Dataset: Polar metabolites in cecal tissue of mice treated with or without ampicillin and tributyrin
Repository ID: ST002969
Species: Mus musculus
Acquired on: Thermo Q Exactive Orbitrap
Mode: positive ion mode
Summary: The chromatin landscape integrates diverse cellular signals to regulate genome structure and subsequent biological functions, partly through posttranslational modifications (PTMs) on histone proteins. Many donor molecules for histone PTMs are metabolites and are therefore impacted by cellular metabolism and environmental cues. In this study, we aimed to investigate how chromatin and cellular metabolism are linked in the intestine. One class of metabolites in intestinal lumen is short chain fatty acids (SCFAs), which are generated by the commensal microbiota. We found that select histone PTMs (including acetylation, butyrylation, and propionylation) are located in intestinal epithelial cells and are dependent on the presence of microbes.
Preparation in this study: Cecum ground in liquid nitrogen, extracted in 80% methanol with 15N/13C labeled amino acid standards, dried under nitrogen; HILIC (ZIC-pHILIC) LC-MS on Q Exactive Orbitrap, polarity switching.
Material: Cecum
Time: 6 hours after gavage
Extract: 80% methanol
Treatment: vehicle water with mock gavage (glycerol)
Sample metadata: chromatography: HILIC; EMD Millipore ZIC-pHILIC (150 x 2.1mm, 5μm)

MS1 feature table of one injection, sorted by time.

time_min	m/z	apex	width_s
8.82	538.222	1.8e5	19
8.84	184.064	2.4e5	17
8.84	226.107	1.5e5	23
8.84	75.026	1.5e5	19
8.84	129.066	1.5e5	19
8.84	196.080	9.3e4	44
8.84	193.069	7.0e4	13
8.88	105.074	4.1e5	88
8.88	278.160	3.5e5	21
8.88	154.050	1.9e5	21
8.88	142.050	1.4e5	17
8.88	206.102	1.3e5	31
8.88	95.060	1.2e5	21
8.88	204.044	1.1e5	13
8.88	111.055	1.1e5	38
8.88	101.071	1.0e5	40
8.88	204.217	9.8e4	19
8.88	59.072	9.4e4	17
8.88	342.202	9.1e4	29
8.88	204.027	8.9e4	12
8.88	434.195	8.0e4	19
8.88	210.112	7.9e4	19
8.88	261.094	7.8e4	27
8.88	156.065	7.7e4	37
8.88	101.107	7.7e4	12
8.88	116.107	7.7e4	95
8.88	309.106	7.2e4	12
8.88	70.065	7.1e4	56
8.91	100.075	6.1e5	53
8.91	287.124	4.7e5	17
8.91	88.021	2.3e5	19
8.91	118.122	2.0e5	13
8.91	154.072	1.7e5	8
8.91	313.139	1.6e5	21
8.91	159.113	1.3e5	21
8.91	223.144	1.1e5	19
8.91	148.060	1.1e5	33
8.91	88.050	1.0e5	35
8.91	194.067	1.0e5	17
8.91	98.060	9.5e4	29
8.91	347.243	8.6e4	23
8.91	125.107	7.7e4	19
8.91	113.071	6.8e4	33
8.91	240.134	6.4e4	17
8.91	758.197	7.2e4	27
8.94	192.065	5.5e5	25
8.94	263.168	2.6e5	29
8.94	245.113	1.8e5	17
8.94	138.034	1.5e5	17
8.94	244.111	9.0e4	13
8.97	297.144	2.5e5	21
8.97	187.108	1.7e5	19
8.97	272.113	1.5e5	21
8.98	621.292	2.0e5	37
8.98	458.196	1.3e5	25
9.00	162.112	3.7e5	19
9.00	84.081	3.3e5	23
9.00	182.081	1.9e5	27
9.00	261.127	1.0e5	8
9.00	155.107	1.0e5	54
9.00	126.055	1.0e5	63
9.01	699.720	6.5e4	21
9.04	73.000	7.8e5	8
9.04	86.096	7.0e5	15
9.04	173.092	6.4e5	17
9.04	59.073	5.7e5	27
9.04	152.070	3.4e5	21
9.04	154.072	3.2e5	13
9.04	172.097	2.7e5	19
9.04	163.133	2.7e5	272
9.04	191.111	1.4e5	73
9.04	215.103	1.3e5	10
9.04	122.081	1.3e5	8
9.04	227.102	1.1e5	19
9.04	188.128	1.0e5	92
9.04	214.099	7.8e4	10
9.04	118.127	7.2e4	8
9.04	64.016	6.8e4	23
9.04	178.122	6.7e4	25
9.04	604.327	2.9e5	40
9.04	839.462	2.2e5	17
9.04	839.663	1.8e5	19
9.04	839.262	1.6e5	17
9.04	839.863	1.2e5	17
9.04	512.322	1.1e5	15
9.04	840.064	7.1e4	17
9.07	175.110	7.4e5	17
9.07	216.098	5.2e5	15
9.07	234.077	4.8e5	50
9.07	260.160	3.8e5	23
9.07	134.117	2.7e5	27
9.07	148.097	2.6e5	17
9.07	162.076	2.2e5	31
9.07	131.049	2.0e5	15
9.07	84.055	1.4e5	13
9.07	204.029	1.3e5	10
9.07	470.229	8.4e4	23
9.07	839.061	7.4e4	17
9.10	118.122	6.9e5	6
9.10	149.060	2.9e5	13
9.10	146.081	2.8e5	25
9.10	103.054	2.7e5	17
9.10	190.086	1.7e5	17
9.10	128.101	1.4e5	8
9.10	86.031	1.4e5	17
9.13	102.091	3.4e5	33
9.13	207.113	1.9e5	11
9.13	200.092	1.0e5	8
9.16	118.128	2.5e5	21
9.16	204.218	2.5e5	17
9.16	128.070	2.2e5	113
9.16	168.090	1.7e5	15
9.16	71.872	7.4e4	19
9.20	145.049	7.0e5	15
9.23	204.027	2.7e5	8
9.23	217.154	1.4e5	15
9.26	250.051	4.1e5	52
9.26	263.197	3.0e5	10
9.26	79.021	1.7e5	48
9.26	176.139	9.6e4	8
9.29	152.107	6.4e5	13
9.29	60.081	6.3e5	17
9.29	147.115	5.1e5	15
9.32	90.055	7.4e5	93
9.32	242.100	3.0e5	21
9.35	171.076	6.2e5	47
9.35	166.107	4.3e5	15
9.35	151.096	1.3e5	95
9.35	118.045	1.0e5	8
9.36	603.314	9.4e4	36
9.39	176.092	1.8e5	25
9.39	186.087	1.7e5	15
9.39	132.066	1.6e5	19
9.39	227.139	1.0e5	25
9.42	104.107	6.4e5	23
9.42	173.128	4.9e5	17
9.42	202.118	4.8e5	17
9.42	138.116	4.7e5	17
9.42	153.139	2.6e5	17
9.42	370.233	2.2e5	17
9.42	202.107	1.9e5	25
9.42	162.112	1.7e5	21
9.42	226.107	1.6e5	17
9.42	472.245	5.1e5	17
9.42	602.311	3.2e5	34
9.42	593.334	2.3e5	25
9.42	727.351	1.1e5	13
9.42	456.236	7.8e4	19
9.42	536.359	7.7e4	13
9.45	144.065	4.8e5	25
9.45	190.050	3.7e5	19
9.45	218.085	2.4e5	21
9.45	124.087	1.7e5	103
9.45	195.088	1.4e5	42
9.45	131.089	1.2e5	34
9.45	264.134	1.2e5	11
9.45	246.145	1.2e5	9
9.45	240.123	7.6e4	8
9.45	87.093	7.1e4	13
9.48	186.112	6.2e5	19
9.48	133.099	2.5e5	15
9.48	203.103	2.4e5	25
9.48	79.021	1.5e5	19
9.48	112.087	1.4e5	99
9.48	158.117	1.3e5	99
9.48	222.122	1.2e5	6
9.48	217.155	1.0e5	17
9.48	113.071	9.9e4	8
9.48	89.060	7.5e4	36
9.48	278.211	6.8e4	65
9.49	480.278	1.0e5	21
9.49	498.289	8.5e4	19
9.51	194.129	3.4e5	17
9.51	300.120	1.6e5	15
9.51	218.139	1.5e5	21
9.51	175.071	1.4e5	11
9.51	91.107	9.0e4	9
9.51	328.139	7.0e4	13
9.52	462.268	1.0e5	23
9.52	533.326	9.5e4	23
9.52	493.281	6.5e4	32
9.54	171.149	3.3e5	19
9.54	200.092	2.2e5	34
9.54	188.128	1.1e5	21
9.54	107.070	6.6e4	15
9.54	123.093	6.4e4	8
9.55	591.318	2.3e5	30
9.58	94.065	3.3e5	15
9.58	182.081	2.4e5	17
9.58	288.228	1.9e5	21
9.58	182.056	1.6e5	17
9.58	308.047	1.4e5	28
9.58	212.139	1.4e5	17
9.58	277.199	9.6e4	13
9.58	242.158	8.7e4	26
9.58	167.045	8.1e4	13
9.58	236.113	7.1e4	11
9.58	515.355	2.4e5	21
9.58	515.219	6.5e4	23
9.61	372.151	7.0e5	21
9.61	182.102	5.7e5	23
9.61	270.085	3.8e5	17
9.61	160.097	3.5e5	28
9.61	147.065	1.6e5	21
9.61	103.039	1.3e5	23
9.61	119.070	1.2e5	19
9.61	314.146	1.2e5	17
9.61	322.106	9.9e4	17
9.61	115.069	8.4e4	90
9.61	151.061	6.5e4	11
9.64	101.071	9.4e4	88
9.64	398.167	9.0e4	13
9.64	103.131	8.9e4	15
9.64	327.141	8.2e4	13
9.64	238.118	7.2e4	24
9.64	315.158	6.5e4	13
9.64	136.994	6.4e4	17
9.64	480.176	1.7e5	21
9.64	545.154	1.1e5	15
9.64	439.194	7.2e4	21
9.67	165.076	7.4e5	21
9.67	144.618	6.1e5	21
9.67	258.206	3.4e5	19
9.67	178.072	1.9e5	21
9.67	142.086	1.7e5	32
9.67	232.154	1.1e5	53
9.67	178.123	1.1e5	51
9.67	133.072	9.7e4	17
9.67	125.107	8.3e4	23
9.67	293.153	7.6e4	11
9.67	133.049	7.5e4	15
9.68	575.125	7.1e5	23
9.68	443.229	1.0e5	19
9.70	271.093	2.9e5	21
9.70	191.111	1.6e5	97
9.71	502.158	1.3e5	28
9.73	255.134	1.2e5	19
9.73	129.066	6.9e4	80
9.74	500.250	6.9e4	25
9.76	100.075	6.7e5	11
9.76	296.116	3.0e5	19
9.76	278.106	2.9e5	17
9.76	400.182	2.7e5	28
9.76	199.063	1.8e5	17
9.76	152.057	1.2e5	13
9.76	292.073	1.1e5	24
9.76	309.042	1.0e5	24
9.76	240.087	9.8e4	19
9.76	226.119	8.4e4	11
9.76	130.123	7.7e4	11
9.76	213.094	6.4e4	11
9.79	114.091	4.9e5	172
9.79	174.124	4.1e5	19
9.79	209.092	3.6e5	17
9.79	305.124	2.2e5	19
9.79	100.050	1.9e5	21
9.79	182.060	1.6e5	21
9.79	297.144	1.4e5	93
9.79	85.028	1.3e5	23
9.79	174.076	1.1e5	32
9.79	216.098	9.4e4	26
9.79	245.642	9.1e4	13
9.79	237.123	7.8e4	21
9.79	80.049	7.8e4	30
9.79	282.100	6.9e4	23
9.79	407.200	6.6e4	8
9.79	156.102	6.4e4	15
9.80	757.332	1.9e5	13
9.83	69.070	3.5e5	17
9.83	200.103	1.0e5	23
9.83	291.137	8.9e4	19
9.83	196.108	8.0e4	21
9.83	257.149	6.4e4	32
9.83	618.306	3.6e5	40
9.86	167.093	5.5e5	95
9.86	143.154	4.7e5	55
9.86	408.311	4.1e5	21
9.86	340.103	3.1e5	15
9.86	258.108	2.8e5	19
9.86	133.099	1.8e5	17
9.86	126.066	1.4e5	25
9.86	244.191	1.3e5	99
9.86	184.060	1.2e5	21
9.86	316.154	1.0e5	17
9.86	87.093	9.6e4	6
9.86	230.113	8.8e4	9
9.86	74.087	8.6e4	11
9.86	233.128	8.5e4	15
9.86	238.128	6.8e4	17
9.89	144.102	7.6e5	17
9.89	104.107	4.7e5	23
9.89	373.273	3.6e5	15
9.89	156.065	2.8e5	30
9.89	243.134	2.4e5	21
9.89	370.233	1.9e5	15
9.89	180.138	1.1e5	15
9.89	91.107	1.1e5	19
9.89	189.087	1.0e5	25
9.89	180.146	8.3e4	15
9.89	223.111	7.6e4	8
9.89	359.145	7.6e4	17
9.89	87.063	7.0e4	44
9.89	138.122	7.0e4	15
9.90	620.347	4.2e5	13
9.90	619.309	1.1e5	44
9.90	522.379	1.0e5	13
9.90	627.364	1.0e5	11
9.92	353.192	4.0e5	15
9.92	245.150	2.6e5	23
9.92	210.112	1.0e5	21
9.92	355.263	9.8e4	17
9.92	159.076	9.4e4	21
9.92	213.094	7.6e4	29
9.92	98.060	7.4e4	46
9.92	172.181	6.7e4	38
9.92	210.076	6.5e4	34
9.95	186.076	6.9e5	57
9.95	194.102	2.1e5	23
9.95	128.027	1.2e5	19
9.95	360.209	1.2e5	11
9.95	311.121	9.6e4	31
9.95	218.102	9.4e4	32
9.95	178.107	9.0e4	30
9.95	96.044	8.8e4	63
9.95	221.092	8.6e4	17
9.95	138.091	7.1e4	13
9.95	202.118	6.7e4	15
9.95	274.085	6.7e4	11
9.95	245.186	6.7e4	17
9.98	248.094	1.1e5	34
9.98	177.069	1.0e5	27
9.98	188.037	8.0e4	17
9.98	247.129	7.5e4	17
10.02	276.196	3.9e5	103
10.02	294.154	2.2e5	38
10.02	185.092	1.8e5	23
10.02	260.070	1.6e5	17
10.02	223.100	1.6e5	40
10.02	196.097	1.3e5	17
10.02	205.118	9.4e4	36
10.02	255.145	9.3e4	19
10.02	256.165	6.9e4	86
10.02	269.107	6.3e4	27
10.05	144.982	4.7e5	80
10.05	101.107	4.3e5	13
10.05	116.107	4.2e5	13
10.05	130.061	3.1e5	15
10.05	325.160	3.1e5	34
10.05	203.102	2.8e5	23
10.05	83.060	2.8e5	77
10.05	148.060	1.4e5	23
10.05	264.098	1.4e5	21
10.05	240.142	1.2e5	70
10.05	308.091	1.1e5	42
10.05	209.128	1.0e5	21
10.05	290.134	1.0e5	23
10.05	170.117	1.0e5	93
10.05	165.055	9.6e4	19
10.05	100.039	9.1e4	73
10.05	234.133	8.8e4	21
10.05	285.156	7.0e4	17
10.05	87.055	6.8e4	71
10.08	145.049	4.0e5	15
10.08	229.118	3.1e5	42
10.08	135.101	2.6e5	99
10.08	120.065	1.8e5	38
10.08	208.064	1.1e5	23
10.08	163.073	8.2e4	15
10.08	128.107	6.4e4	65
10.11	150.112	3.6e5	21
10.11	95.060	1.8e5	32
10.11	127.050	1.3e5	19
10.11	167.090	7.0e4	23
10.12	446.196	6.7e5	36
10.12	462.289	1.4e5	29
10.14	173.128	7.0e5	31
10.14	90.055	6.5e5	21
10.14	160.133	3.2e5	13
10.14	246.095	2.0e5	19
10.14	225.116	1.4e5	19
10.14	228.086	6.7e4	23
10.15	753.657	9.5e4	38
10.15	555.318	8.1e4	19
10.18	113.107	4.7e5	17
10.18	186.087	3.9e5	19
10.18	198.087	1.8e5	17
10.18	74.060	1.6e5	95
10.18	197.092	1.4e5	21
10.18	193.097	1.2e5	23
10.18	193.064	1.1e5	17
10.18	262.069	8.1e4	17
10.18	486.189	1.7e5	36
10.21	210.124	8.4e4	25
10.21	236.149	7.3e4	34
10.21	228.123	7.0e4	25
10.21	464.207	5.0e5	38
10.24	246.133	7.6e5	21
10.24	264.144	5.3e5	19
10.24	114.055	5.2e5	38
10.24	132.065	3.8e5	21
